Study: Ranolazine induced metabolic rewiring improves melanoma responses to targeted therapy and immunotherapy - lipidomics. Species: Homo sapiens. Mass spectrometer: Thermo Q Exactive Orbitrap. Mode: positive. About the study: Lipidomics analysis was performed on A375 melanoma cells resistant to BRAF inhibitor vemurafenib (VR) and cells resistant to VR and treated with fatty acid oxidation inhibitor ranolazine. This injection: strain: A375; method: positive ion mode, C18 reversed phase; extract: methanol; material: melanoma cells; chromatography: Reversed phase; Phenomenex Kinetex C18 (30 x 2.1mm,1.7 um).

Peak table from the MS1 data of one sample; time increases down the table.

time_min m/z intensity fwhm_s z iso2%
0.09 476.306 1.5e4 6 - -
0.11 209.190 1.4e4 6 - -
0.13 287.149 1.1e4 5 - -
0.23 260.027 3.2e5 7 - -
0.23 132.102 3.0e5 11 - -
0.23 166.934 2.0e5 11 - -
0.25 378.842 3.0e5 6 - -
0.25 264.014 2.9e5 11 - -
0.25 364.782 2.8e5 7 - -
0.25 353.266 2.3e5 12 - -
0.25 240.860 2.3e5 8 - -
0.27 249.061 2.8e5 7 - -
0.27 266.878 2.6e5 11 - -
0.27 265.112 1.9e5 12 - -
0.29 204.968 3.4e5 6 - -
0.29 446.833 3.2e5 6 - -
0.29 136.940 3.1e5 6 - -
0.29 464.952 3.1e5 5 - -
0.29 410.939 3.0e5 5 - -
0.29 262.842 2.4e5 6 - -
0.31 358.822 3.4e5 5 - -
0.31 344.910 3.3e5 4 - -
0.31 288.860 3.0e5 11 - -
0.31 477.031 2.0e5 6 - -
0.33 127.920 3.0e5 6 - -
0.33 326.014 3.0e5 14 - -
0.33 404.848 2.9e5 12 - -
0.33 200.041 2.8e5 7 - -
0.33 195.080 2.1e5 5 - -
0.33 443.052 2.0e5 6 - -
0.35 501.089 3.2e5 5 - -
0.35 219.102 2.2e5 6 - -
0.35 145.050 2.2e5 6 - -
0.35 231.065 1.2e5 4 - -
0.35 191.077 1.1e5 5 - -
0.37 171.138 2.6e5 10 - -
0.37 228.232 2.0e5 10 - -
0.37 273.167 1.8e5 20 - -
0.37 529.985 1.6e5 10 - -
0.37 362.984 1.5e5 7 - -
